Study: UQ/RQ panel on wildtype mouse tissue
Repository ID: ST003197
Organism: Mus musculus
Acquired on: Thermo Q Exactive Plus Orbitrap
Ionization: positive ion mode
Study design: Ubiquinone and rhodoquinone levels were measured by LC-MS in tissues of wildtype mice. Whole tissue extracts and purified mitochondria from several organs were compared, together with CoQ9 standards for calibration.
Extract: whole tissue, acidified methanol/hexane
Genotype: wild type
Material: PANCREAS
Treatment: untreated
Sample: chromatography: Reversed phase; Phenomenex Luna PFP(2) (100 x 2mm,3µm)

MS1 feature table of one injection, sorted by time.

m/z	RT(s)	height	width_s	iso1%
886.702	493	1.6e4	17	-
658.511	493	1.6e4	6	-
605.423	493	1.5e4	2	-
751.516	493	1.5e4	7	-
631.540	494	2.2e4	3	-
939.743	494	1.6e4	6	59
611.353	494	1.5e4	25	-
870.711	494	1.4e4	4	-
686.540	494	1.6e4	129	-
935.694	494	1.6e4	2	-
883.672	494	2.3e4	5	-
891.692	494	1.9e4	4	-
775.444	494	1.9e4	17	-
967.646	494	1.5e4	2	-
923.780	494	1.7e4	2	-
894.717	495	2.8e4	51	-
907.669	495	2.7e4	32	-
796.524	495	2.1e4	8	-
761.599	495	1.9e4	51	-
920.721	495	1.8e4	7	-
619.431	495	1.5e4	2	-
905.650	495	1.4e4	3	-
710.503	495	1.4e4	2	-
687.387	495	2.2e4	14	-
757.460	495	2.7e4	44	-
927.771	495	2.2e4	3	-
753.510	495	2.0e4	22	-
658.506	495	1.7e4	1	60
716.554	495	1.6e4	21	-
617.466	495	1.4e4	24	-
861.473	495	2.6e4	1	-
863.627	495	2.1e4	18	48
814.649	495	1.7e4	2	-
898.752	495	1.6e4	5	-
890.646	495	1.4e4	11	-
891.684	495	2.3e4	3	-
643.366	495	2.2e4	11	-
775.572	495	2.0e4	21	-
884.679	495	1.7e4	4	-
868.707	495	1.7e4	2	-
702.537	496	1.5e4	2	-
819.603	496	2.0e4	11	-
861.500	496	2.9e4	1	43
775.438	496	1.8e4	7	-
927.740	496	1.6e4	1	-
883.657	497	1.6e4	1	-
693.470	497	1.5e4	3	-
880.611	497	1.4e4	1	-
904.843	497	3.0e4	10	-
897.739	497	2.8e4	12	-
762.597	497	2.1e4	7	-
931.674	497	1.5e4	4	-
917.708	497	2.1e4	20	-
811.592	497	1.7e4	8	-
658.515	497	1.6e4	3	-
677.479	497	1.5e4	4	-
660.492	497	1.5e4	59	-
870.723	497	1.5e4	2	-
939.741	497	1.4e4	4	-
702.539	497	1.4e4	2	-
679.483	497	3.6e4	28	-
605.427	498	2.0e4	1	-
642.509	498	1.7e4	14	-
898.735	498	1.7e4	5	-
737.553	498	2.3e4	16	-
638.606	498	2.2e4	13	-
935.690	498	1.7e4	7	-
748.540	498	1.5e4	12	-
791.547	498	2.0e4	2	-
682.485	498	1.5e4	7	-
750.522	498	1.4e4	8	-
649.442	498	1.8e4	7	40
905.849	499	2.0e4	3	-
605.539	499	1.9e4	16	-
610.599	499	2.3e4	3	56
912.718	499	2.1e4	5	-
801.481	499	1.6e4	6	-
761.604	499	1.5e4	2	-
933.698	499	2.0e4	4	-
731.420	499	2.0e4	1	-
677.486	500	1.6e4	1	-
730.560	500	1.5e4	40	-
909.780	500	3.8e4	3	-
910.810	500	2.9e4	1	-
672.530	500	2.4e4	133	-
761.600	500	1.7e4	2	-
906.840	500	1.6e4	4	-
927.776	500	1.5e4	1	-
687.399	500	1.9e4	1	-
661.496	501	1.4e4	2	-
879.611	501	2.1e4	4	75
891.690	501	2.1e4	4	-
913.723	501	2.1e4	10	-
910.782	501	2.0e4	2	-
836.575	501	1.5e4	19	56
933.688	502	1.6e4	2	-
649.445	502	1.4e4	2	-
912.714	502	1.4e4	1	-
835.570	502	2.1e4	12	-
658.513	502	1.8e4	6	-
923.750	502	1.4e4	3	76
666.638	503	1.6e4	1	-
878.811	503	1.6e4	2	-
909.256	503	1.5e4	4	-
883.766	503	2.5e4	9	-
900.761	503	2.0e4	3	-
892.692	503	1.6e4	14	-
693.463	503	1.6e4	2	-
912.729	503	1.4e4	1	-
694.491	503	1.6e4	5	-
861.497	503	3.0e4	3	-
907.670	503	2.8e4	9	-
879.604	503	2.1e4	2	-
912.719	503	1.9e4	1	-
695.492	504	1.6e4	9	-
920.718	504	1.6e4	7	-
909.654	504	2.2e4	3	-
649.439	504	1.9e4	4	-
811.596	504	1.8e4	3	-
884.769	504	1.6e4	4	-
861.470	505	2.4e4	1	-
878.828	505	2.0e4	8	-
891.696	505	1.8e4	2	-
886.700	505	1.6e4	1	-
688.528	505	1.6e4	2	-
923.749	505	1.4e4	2	-
923.778	505	2.0e4	2	-
832.650	505	1.6e4	5	-
687.387	506	1.8e4	6	-
693.474	506	1.5e4	2	-
899.755	506	3.5e4	10	60
861.497	506	2.1e4	1	-
761.600	506	1.8e4	9	-
909.667	506	2.4e4	2	-
731.405	506	1.6e4	3	-
898.739	506	1.5e4	3	-
832.658	506	1.4e4	4	-
732.553	506	1.5e4	19	-
941.732	506	1.5e4	8	54
693.460	507	1.7e4	2	-
670.422	507	1.8e4	14	-
891.685	507	1.7e4	7	-
642.511	507	1.6e4	3	-
748.538	507	1.5e4	9	74
714.443	507	1.4e4	6	-
933.696	507	2.0e4	5	-
750.522	507	1.7e4	14	-
723.510	507	2.3e4	102	-
751.524	507	1.4e4	9	-
694.486	507	1.4e4	6	-
935.716	508	2.2e4	16	57
819.604	508	1.9e4	7	-
861.499	508	3.1e4	2	43
621.439	508	2.7e4	5	-
909.679	508	2.5e4	3	60
937.727	508	2.0e4	15	-
643.365	508	1.8e4	15	-
649.445	508	1.8e4	8	-
915.699	508	1.5e4	4	-
605.424	508	1.6e4	2	-
658.509	508	1.5e4	4	-
661.496	508	1.7e4	5	-
658.516	508	1.6e4	5	-
912.719	509	1.4e4	1	-
772.520	509	1.5e4	5	-
907.675	509	2.2e4	6	-
666.638	509	1.8e4	32	-
605.414	509	1.7e4	2	-
910.693	509	1.6e4	4	-
900.749	509	1.6e4	3	-
921.741	510	2.8e4	9	-
923.776	510	1.6e4	2	-
605.421	510	1.4e4	1	57
642.512	511	1.7e4	11	-
863.621	511	1.5e4	8	-
879.603	512	2.4e4	8	-
861.474	512	2.6e4	3	-
832.660	512	1.7e4	7	-
883.668	512	1.6e4	1	-
753.505	512	1.6e4	2	-
687.388	512	1.7e4	1	-
666.644	512	1.7e4	1	-
819.598	512	1.5e4	4	-
737.551	513	2.2e4	28	-
923.778	513	1.6e4	1	-
710.509	513	1.5e4	9	-
649.435	513	1.4e4	1	-
751.521	513	1.4e4	3	-
933.693	513	1.8e4	4	-
716.553	513	1.7e4	20	-
863.635	513	1.5e4	2	-
936.723	513	1.4e4	2	-
884.683	513	1.4e4	7	-
658.512	514	1.8e4	11	-
693.468	514	1.5e4	8	-
677.478	514	1.8e4	16	-
913.721	514	1.6e4	3	-
732.556	515	1.6e4	1	-
750.524	515	1.6e4	2	-
661.495	515	1.5e4	5	29
738.502	515	2.1e4	1	-
772.514	515	1.4e4	1	-
863.621	516	1.7e4	3	-
727.468	516	1.5e4	4	-
635.464	516	2.1e4	24	-
861.472	516	2.8e4	3	-
917.709	516	2.0e4	20	-
796.525	516	1.9e4	20	-
912.719	516	1.7e4	3	-
775.444	516	1.4e4	13	-
642.505	517	1.4e4	2	-
638.602	517	1.8e4	1	-
898.750	517	1.4e4	2	-
621.440	517	3.0e4	58	29
907.677	517	2.7e4	5	-
687.396	517	2.1e4	2	-
832.660	517	1.5e4	2	-
951.668	517	1.4e4	4	-
819.604	517	1.4e4	2	-
879.604	517	2.2e4	4	-
906.864	518	1.4e4	1	-
861.498	518	2.4e4	2	-
767.529	518	1.4e4	7	-
818.471	518	2.5e4	1	-
638.613	519	1.9e4	6	-
661.494	519	1.5e4	3	-
818.460	519	2.8e4	26	-
732.543	519	1.4e4	1	-
761.599	519	1.8e4	22	-
814.654	519	1.4e4	4	-
751.533	519	1.4e4	1	-
879.597	520	2.5e4	1	54
649.441	520	1.9e4	13	39
933.687	520	1.7e4	2	-
897.741	520	2.6e4	9	-
913.718	520	1.6e4	2	-
939.743	520	1.4e4	4	-
910.701	521	2.3e4	29	-
801.468	521	1.4e4	2	-
619.427	521	1.6e4	5	-
880.626	521	1.5e4	2	-
951.665	521	1.4e4	2	-
814.641	521	1.5e4	3	-
923.749	521	1.4e4	3	-
687.387	521	2.0e4	3	-
884.692	521	1.9e4	13	-
933.699	521	1.7e4	2	-
743.433	521	1.5e4	12	-
890.651	521	1.4e4	2	-
951.678	521	1.4e4	1	-
861.472	521	3.0e4	4	-
753.510	521	1.7e4	14	-
935.722	522	2.3e4	12	-
731.404	522	1.7e4	1	-
913.731	522	2.0e4	2	-
631.539	522	1.6e4	3	-
905.655	522	1.6e4	3	-
870.710	522	1.6e4	10	-
732.544	522	1.6e4	2	54
891.691	522	2.2e4	13	73
863.627	522	1.7e4	6	-
922.747	522	2.5e4	21	-
939.748	522	1.7e4	4	-
898.756	522	1.5e4	3	-
871.714	522	1.5e4	5	-
897.740	522	3.1e4	46	-
669.621	522	1.8e4	26	-
642.509	522	1.7e4	19	-
614.491	522	1.7e4	11	-
786.486	522	1.5e4	2	-
751.528	522	1.4e4	2	-
610.613	523	2.9e4	52	40
640.591	523	1.8e4	37	-
635.465	523	1.7e4	5	-
861.497	523	2.1e4	2	-
751.513	523	1.4e4	4	-
921.743	523	3.1e4	19	-
937.729	523	2.2e4	17	-
638.602	523	1.7e4	3	-
863.622	523	1.7e4	3	-
814.653	523	1.5e4	2	58
748.535	523	1.8e4	23	-
687.390	524	2.1e4	5	-
731.410	524	2.0e4	2	25
885.699	524	1.9e4	17	-
912.726	524	2.0e4	8	-
913.720	524	1.9e4	1	-
933.700	524	1.8e4	7	-
939.732	524	1.7e4	3	-
862.499	524	1.6e4	2	-
732.551	524	1.5e4	2	-
881.652	524	1.4e4	2	-
819.596	524	1.4e4	2	-
658.512	524	1.6e4	5	-
819.605	526	1.8e4	11	-
879.601	526	2.7e4	8	-
884.684	526	2.2e4	2	-
917.709	526	2.2e4	20	-
920.721	526	2.1e4	29	-
912.728	526	2.0e4	4	-
731.416	526	1.8e4	1	-
923.751	526	1.5e4	4	-
938.732	526	1.5e4	3	-
886.699	526	1.6e4	9	-
732.558	526	1.5e4	1	-
750.514	526	1.4e4	1	-
788.893	526	1.5e4	28	-
892.696	526	1.4e4	5	-
790.621	526	1.6e4	2	-
907.674	527	2.8e4	8	-
731.426	527	1.7e4	1	-
951.669	527	1.4e4	11	-
687.392	527	2.4e4	4	26
913.730	527	2.2e4	3	-
885.700	527	2.0e4	6	-
863.627	527	1.5e4	5	60
614.491	527	1.5e4	1	-
750.522	527	2.0e4	19	-
810.587	527	3.3e4	79	-
658.507	527	1.9e4	3	-
832.660	527	1.6e4	9	-
677.484	527	1.6e4	5	-
908.688	527	1.5e4	1	-
693.468	527	1.8e4	10	-
751.522	527	1.6e4	6	-
861.471	528	2.8e4	5	-
643.367	528	2.2e4	9	-
687.386	528	2.1e4	2	-
731.405	528	1.9e4	4	-
898.752	528	1.5e4	4	-
880.617	528	1.5e4	10	-
658.516	528	1.4e4	2	-
923.748	528	1.5e4	1	-
732.543	528	1.4e4	6	-
775.445	528	1.5e4	8	-
811.592	528	1.6e4	2	-
796.522	528	1.9e4	12	-
782.570	528	1.4e4	3	-
714.444	529	1.4e4	17	-
784.581	529	1.4e4	11	-
638.610	529	1.7e4	1	-
935.698	529	2.2e4	1	-
631.547	530	1.4e4	5	-
731.423	530	1.9e4	3	-
967.652	530	1.5e4	8	-
775.577	530	1.4e4	3	-
908.687	530	1.6e4	2	-
619.436	531	1.4e4	2	-
861.500	531	2.2e4	1	-
658.512	531	1.6e4	8	-
811.592	531	1.8e4	3	-
619.431	531	1.5e4	4	-
677.479	532	1.5e4	7	-
649.443	532	1.8e4	3	-
861.474	532	3.1e4	3	-
937.731	532	1.9e4	12	-
638.607	532	1.6e4	2	-
699.405	532	1.5e4	27	-
933.695	532	1.7e4	7	-
939.743	532	1.5e4	5	-
751.521	532	1.5e4	4	-
811.598	532	1.9e4	26	-
762.600	533	2.5e4	49	-
737.551	533	2.2e4	6	-
911.712	533	3.8e4	78	-
879.612	533	2.7e4	1	-
883.679	533	2.7e4	21	-
935.724	533	2.5e4	8	-
885.698	533	2.2e4	2	-
912.727	533	2.1e4	11	-
913.728	533	2.0e4	7	-
886.701	533	2.0e4	0	-
867.711	533	1.9e4	2	-
814.644	533	1.8e4	7	54
775.567	533	1.8e4	4	-
801.475	533	1.7e4	4	-
908.671	533	1.7e4	9	-
915.705	533	1.6e4	3	-
892.690	533	1.6e4	3	-
918.704	533	1.6e4	17	-
714.447	533	1.5e4	10	-
761.594	533	1.8e4	1	-
861.496	533	1.7e4	2	-
716.552	534	1.5e4	6	-
885.693	534	1.5e4	1	-
661.495	534	1.5e4	10	-
666.639	534	1.6e4	7	-
898.754	534	1.4e4	1	-
638.616	535	1.9e4	3	-
772.520	535	1.7e4	2	-
867.699	535	1.8e4	2	-
786.486	535	1.6e4	8	-
753.510	535	1.6e4	5	43
635.464	536	1.9e4	33	-
751.522	536	1.5e4	2	-
710.509	536	1.5e4	8	-
861.470	536	2.5e4	1	-
836.586	537	1.6e4	1	60
750.516	537	1.4e4	1	-
832.658	537	1.5e4	3	-
